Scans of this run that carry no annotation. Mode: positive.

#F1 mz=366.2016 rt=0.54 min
LARGE (above 40% of base peak) | 110.029
MEDIUM (10-40%) | 166.029,203.075,235.096,229.130,136.038,120.040,234.101,251.129,223.131,178.104,70.013,166.053
SMALL (below 10%) | 330.178,156.043,111.032,348.190,253.109,199.080,138.029,83.012,86.049,221.078,181.066,236.099,204.079,116.029,92.999,190.105,302.181,153.068,230.136,183.119,119.008,167.033,91.008

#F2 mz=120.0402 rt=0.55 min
LARGE (above 40% of base peak) | 103.010,91.007
MEDIUM (10-40%) | 105.001,120.040,104.013,102.002
SMALL (below 10%) | 118.023,76.988,95.004,93.026,64.986,80.983,93.012,92.013

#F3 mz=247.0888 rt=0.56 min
LARGE (above 40% of base peak) | 181.067,116.029,125.031
MEDIUM (10-40%) | 70.013,104.009,182.070,110.029
SMALL (below 10%) | 153.068,199.080,84.032,120.040,121.044,60.956,171.044,83.996,126.034,117.033,98.015,129.063,231.100,153.032,176.088,183.073,154.072

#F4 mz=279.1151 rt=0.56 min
LARGE (above 40% of base peak) | 136.038
MEDIUM (10-40%) | 116.029,119.008,91.008
SMALL (below 10%) | 137.042,70.013,118.025,120.040,147.008,120.012,92.011,114.014,107.006,110.028

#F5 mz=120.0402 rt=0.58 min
LARGE (above 40% of base peak) | 103.010,91.008
MEDIUM (10-40%) | 105.001,118.025,102.001,76.988,104.012
SMALL (below 10%) | 95.003,120.040,80.985,64.986,92.014,106.005,117.016

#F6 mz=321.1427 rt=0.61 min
LARGE (above 40% of base peak) | 110.029
MEDIUM (10-40%) | 116.029,129.064,156.043,84.032,266.141,173.097
SMALL (below 10%) | 70.013,155.057,244.143,248.128,240.109,313.172,231.100,226.104,86.049,111.031,184.078,102.011,104.009,203.091,139.086,83.996,167.086,195.084,147.078,175.069,249.113,301.031,296.145,161.072,197.136,96.035,117.033,261.103,83.012

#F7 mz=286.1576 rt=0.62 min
LARGE (above 40% of base peak) | 116.029,143.082
MEDIUM (10-40%) | 72.029,70.013,110.029
SMALL (below 10%) | 129.064,84.032,86.049,117.032,173.060,144.085,156.043,215.114,171.081,83.996,73.033,181.067,153.066,152.021,141.065,229.076,100.031,71.016,111.032,130.046,115.044,147.076,136.043,163.052,112.045,85.039,183.123,83.012,127.001,258.129,244.142

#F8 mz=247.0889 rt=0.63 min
LARGE (above 40% of base peak) | 116.029
MEDIUM (10-40%) | 70.013,104.009,181.067,110.029,125.031,199.080,84.032
SMALL (below 10%) | 60.956,182.052,171.045,117.033,129.063,231.100,153.067,83.011,83.996,126.033,92.998,111.032,95.015,98.015,176.088,86.048,122.033,105.012,106.006,247.090,200.082,178.102,71.017,183.081,126.016

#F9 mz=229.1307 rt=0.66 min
LARGE (above 40% of base peak) | 116.029,86.049,70.013
SMALL (below 10%) | 69.018,110.029,117.033,71.016,84.032,229.132,87.051,72.030,181.067,129.062,125.034

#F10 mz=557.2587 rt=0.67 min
LARGE (above 40% of base peak) | 279.115,136.038,116.029
MEDIUM (10-40%) | 280.119
SMALL (below 10%) | 137.041,262.087,117.033,147.008,114.013,358.160,213.097,226.095,281.123,242.165,119.008,121.025

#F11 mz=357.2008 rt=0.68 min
LARGE (above 40% of base peak) | 244.107,147.041
MEDIUM (10-40%) | 130.011,70.013,86.048,141.066,227.078,136.038,245.110
SMALL (below 10%) | 116.029,211.081,129.063,226.094,84.033,183.120,131.080,357.201,83.996,130.048,169.065,211.118,147.077,148.045,208.070,279.115,110.029,98.015,228.081,303.048,113.066,166.055,293.084,101.026,242.126,199.080,156.044

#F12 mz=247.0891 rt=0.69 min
LARGE (above 40% of base peak) | 116.029
MEDIUM (10-40%) | 70.013,110.029,104.009,125.031,199.080,84.032
SMALL (below 10%) | 181.067,60.956,171.045,182.051,117.033,83.011,231.101,83.997,129.064,86.048,111.032,247.089,92.998,178.104,155.084,71.017,98.015,120.039,105.012,183.083,95.015,176.088,126.032,166.030,235.097,106.005

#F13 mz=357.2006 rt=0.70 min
LARGE (above 40% of base peak) | 244.107,147.041
MEDIUM (10-40%) | 130.011,86.048,70.013,227.078,226.094,116.029,129.064,245.110,131.080
SMALL (below 10%) | 136.038,141.065,183.120,84.032,211.081,83.996,357.201,208.070,148.043,101.026,166.054,169.065,130.048,211.119,209.067,242.128,110.028,279.116,293.084,228.083,115.045,225.099,303.047,199.080,198.096

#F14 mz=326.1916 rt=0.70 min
LARGE (above 40% of base peak) | 213.098
MEDIUM (10-40%) | 195.084,116.029,70.013,86.048,214.100
SMALL (below 10%) | 110.029,167.086,183.119,98.015,84.032,129.064,211.119,238.095,196.087,125.032,83.996,156.041,212.115,194.100,244.142,227.088,117.033,126.016,127.047,136.038,155.052,130.048

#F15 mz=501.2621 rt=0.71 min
LARGE (above 40% of base peak) | 203.076,157.100
MEDIUM (10-40%) | 283.074,185.099,198.059,187.079,241.059,317.129,116.030,86.049,279.115,300.104,299.154,216.073,188.075,70.013,136.039,244.108
SMALL (below 10%) | 204.079,212.077,299.120,129.063,297.138,158.103,284.078,441.192,276.153,228.112,301.103,167.049,217.089,213.061,143.045,242.062,184.079,110.029

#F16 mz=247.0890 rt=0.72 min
LARGE (above 40% of base peak) | 116.029
MEDIUM (10-40%) | 70.013,104.009,110.029,125.031,199.080
SMALL (below 10%) | 84.033,60.956,171.045,182.050,181.067,117.032,129.063,92.998,231.100,86.049,176.086,106.005,120.040,83.011,111.031,158.028,235.098,98.016,83.995,155.083,178.103,144.046,247.091,105.013

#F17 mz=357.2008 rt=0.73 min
LARGE (above 40% of base peak) | 244.107,147.041
MEDIUM (10-40%) | 86.048,227.079,130.011,226.094,131.079,70.013,129.064,116.029,84.032,208.070,245.110
SMALL (below 10%) | 141.066,136.038,183.120,166.054,83.995,211.082,242.128,357.200,101.027,209.067,225.099,169.065,110.029,148.045,211.118,139.049,228.082,130.048,115.046,113.065,129.027,181.068,147.077

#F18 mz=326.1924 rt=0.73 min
LARGE (above 40% of base peak) | 213.098
MEDIUM (10-40%) | 116.029,70.013,86.049,195.085,214.101
SMALL (below 10%) | 110.028,183.120,84.032,98.015,211.118,129.064,302.086,167.086,126.016,117.032,156.042,215.103,83.996,125.032,196.088,130.048,227.088,284.074,71.016

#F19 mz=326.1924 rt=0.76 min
LARGE (above 40% of base peak) | 213.098
MEDIUM (10-40%) | 116.029,70.013,86.049
SMALL (below 10%) | 214.101,195.085,183.119,98.015,211.118,110.029,188.042,146.025,302.087,136.024,84.032,279.046,284.072,126.016,261.034,71.016,129.064,217.092,167.084,118.024,144.044,212.118

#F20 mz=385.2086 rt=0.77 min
LARGE (above 40% of base peak) | 211.082,385.209,169.065
MEDIUM (10-40%) | 141.065,158.059,175.089,188.041,302.085,116.030,212.087,173.061,70.013,112.993,270.127
SMALL (below 10%) | 113.065,205.069,173.096,187.079,146.025,368.185,112.044,284.074,86.049,115.044,189.044,110.029,303.106,159.059,129.064,130.059,228.109,176.090,170.068,201.095,196.031,318.059

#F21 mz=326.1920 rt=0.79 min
LARGE (above 40% of base peak) | 213.097
MEDIUM (10-40%) | 116.029,70.013,86.049,214.101,195.085
SMALL (below 10%) | 183.120,136.025,98.015,188.042,211.118,110.029,146.024,302.086,84.032,167.086,250.074,117.033,284.072,144.043,71.016,126.015,261.033,279.044,238.095,215.103

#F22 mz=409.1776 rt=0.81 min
LARGE (above 40% of base peak) | 188.041
MEDIUM (10-40%) | 146.024,205.070,189.045
SMALL (below 10%) | 159.058,144.045,132.042,206.074,147.028,170.029,118.024,245.091

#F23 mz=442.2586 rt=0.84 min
LARGE (above 40% of base peak) | 230.090
MEDIUM (10-40%) | 244.107,213.061,70.013,185.135,86.048,231.093,133.023,147.041
SMALL (below 10%) | 173.097,213.098,227.079,116.029,130.011,214.065,169.102,213.134,245.110,329.168,197.100,188.041,200.112,72.029,212.076,229.130,186.139

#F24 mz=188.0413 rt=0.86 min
LARGE (above 40% of base peak) | 118.024,143.037
MEDIUM (10-40%) | 115.013,146.025,144.044,142.029,91.008,117.017,170.029
SMALL (below 10%) | 116.019,119.028,155.026,145.048,103.010,141.020,140.013,147.028,132.042,188.041,128.011,92.011,127.015,89.999,160.043,88.991

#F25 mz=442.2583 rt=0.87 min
LARGE (above 40% of base peak) | 230.090
MEDIUM (10-40%) | 244.107,213.061,70.013,147.041,185.135,86.048,231.093,133.023
SMALL (below 10%) | 173.097,227.079,213.098,130.011,214.064,169.102,116.029,213.134,329.167,245.111,186.139,232.095,197.101,200.111,212.077

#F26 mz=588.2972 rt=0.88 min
LARGE (above 40% of base peak) | 285.101,187.078,303.113,202.055
MEDIUM (10-40%) | 384.178,286.104,268.074,259.083,257.103,275.116
SMALL (below 10%) | 402.189,356.180,304.117,188.081,129.063,198.059,385.179,203.058,185.026,374.194,174.056,173.097,366.164,585.333,242.126,157.027,267.088,357.169,339.154,70.013,286.159,403.191,115.009,130.067,155.085,215.114

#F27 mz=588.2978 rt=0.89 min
LARGE (above 40% of base peak) | 285.101,303.113,187.079,202.055
MEDIUM (10-40%) | 384.178,286.103,259.083,268.074,275.116,304.116
SMALL (below 10%) | 402.189,257.103,129.063,188.082,356.180,185.026,198.059,203.058,385.177,585.331,174.057,374.192,173.097,242.127,366.166,157.027,357.172,70.013,240.075,286.157,130.067,339.154,267.088,155.084,258.090,115.009

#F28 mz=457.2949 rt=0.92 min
LARGE (above 40% of base peak) | 229.131,116.029
MEDIUM (10-40%) | 86.048,230.134
SMALL (below 10%) | 117.033,211.082,244.106,251.115,129.064,215.113,231.136,70.013,147.042

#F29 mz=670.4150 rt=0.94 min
LARGE (above 40% of base peak) | 230.090
MEDIUM (10-40%) | 244.107,231.093
SMALL (below 10%) | 442.259,229.131,185.136,213.061,444.239,245.110,213.134,116.030,147.041,213.097,133.023,329.168,70.013,232.095,443.262,86.049,441.226

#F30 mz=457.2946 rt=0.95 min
LARGE (above 40% of base peak) | 229.131,116.029
MEDIUM (10-40%) | 86.048,230.134
SMALL (below 10%) | 117.033,244.107,211.082,215.114,251.116,129.063,147.040,70.013,231.138

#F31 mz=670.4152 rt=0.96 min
LARGE (above 40% of base peak) | 230.090
MEDIUM (10-40%) | 244.107,231.093
SMALL (below 10%) | 229.131,442.259,213.061,185.135,116.029,213.134,245.109,444.238,133.023,147.041,329.168,70.013,213.098,232.095,86.049,443.261,173.097,227.078

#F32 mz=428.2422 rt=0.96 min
LARGE (above 40% of base peak) | 244.107,147.041
MEDIUM (10-40%) | 188.042,130.012,157.100,227.078,245.111,110.029,86.048,70.013
SMALL (below 10%) | 146.024,205.071,229.131,116.029,199.081,129.063,83.996,419.196,148.044,391.198,211.083,166.024,240.111,263.085,185.098,183.119,209.071,198.096,84.032,158.103,159.058,101.026,141.066,181.074,200.077,102.011

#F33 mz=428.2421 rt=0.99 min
LARGE (above 40% of base peak) | 244.107,147.041
MEDIUM (10-40%) | 157.100,130.011,245.110,227.079,70.013,86.049
SMALL (below 10%) | 188.042,110.029,229.131,116.029,199.080,129.064,148.043,83.996,185.099,205.071,419.198,158.102,246.111,101.027,166.023,391.198,209.074,146.024,200.076,198.094,228.082,84.033,211.082,310.123,131.014,240.113,183.119,263.085

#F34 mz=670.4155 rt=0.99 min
LARGE (above 40% of base peak) | 230.090
MEDIUM (10-40%) | 244.107,231.093
SMALL (below 10%) | 442.259,229.130,213.061,185.135,116.029,213.134,444.239,245.109,133.023,70.013,329.167,443.262,86.048,232.096,213.098,147.040,227.079,326.156

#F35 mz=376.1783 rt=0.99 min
LARGE (above 40% of base peak) | 312.176,136.038,239.116,229.131,233.105,153.068
MEDIUM (10-40%) | 125.031,70.013,116.029,181.067,294.164,313.181,279.115,86.049,230.135
SMALL (below 10%) | 217.077,110.029,240.118,137.043,234.107,188.042,376.181,261.104,358.166,267.114,245.074,266.131,129.063,220.121,126.036,153.031,248.153,84.032,200.047,295.162,341.144

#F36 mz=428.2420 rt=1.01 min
LARGE (above 40% of base peak) | 244.107,147.041
MEDIUM (10-40%) | 130.012,157.100,70.013,245.110,227.078,86.049
SMALL (below 10%) | 229.131,110.029,116.029,188.042,148.044,83.997,129.064,185.100,199.080,228.081,246.111,198.095,166.022,419.193,240.112,183.120,263.085,391.199,84.032,357.198,200.079,226.096,101.027,205.069,115.045

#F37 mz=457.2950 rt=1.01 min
LARGE (above 40% of base peak) | 229.131,116.029
MEDIUM (10-40%) | 86.049,230.134,244.107
SMALL (below 10%) | 147.041,117.033,215.114,70.013,129.063,245.110,211.082,130.011,231.137,227.078

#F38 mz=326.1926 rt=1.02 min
LARGE (above 40% of base peak) | 213.098,272.116
MEDIUM (10-40%) | 70.013,116.029,86.048,200.123
SMALL (below 10%) | 214.100,183.120,213.061,112.045,273.118,110.029,98.015,211.118,183.095,130.026,255.088,195.054,229.131,141.066,244.119,190.047,129.063,126.016,157.075,227.090,84.033,167.060,212.079,271.133,303.107,217.093,178.059,117.034,215.104,155.053

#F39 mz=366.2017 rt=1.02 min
LARGE (above 40% of base peak) | 110.029,223.131,178.103
MEDIUM (10-40%) | 251.129
SMALL (below 10%) | 138.029,224.134,206.102,179.106,116.030,111.031,229.132,188.041,95.015,252.132,146.024,166.029,92.999,83.012,86.049,156.047,234.101,235.096,144.044,129.063,269.141,330.180,70.012,130.025,223.082,332.100,225.136,229.075,132.041,303.102

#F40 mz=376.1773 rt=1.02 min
LARGE (above 40% of base peak) | 136.038,233.105,312.177,239.116,229.131,70.013,116.029
MEDIUM (10-40%) | 153.067,125.032,181.067,279.116,294.163,137.043,234.108,313.178
SMALL (below 10%) | 261.103,230.135,267.115,240.118,376.180,217.078,153.031,86.050,110.029,358.166,84.032,245.075,199.082,266.163,126.037,135.054,220.119,181.103,129.063,341.142,200.047

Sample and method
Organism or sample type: Xenorhabdus hominickii
Instrument: impact HD
Medium: DSMZ medium 535
Strain: DSM 17903
Extract: methanol
Setting: growth temperature 28 C
Title: Untargeted LC-MS/MS bacterial exometabolome
MassIVE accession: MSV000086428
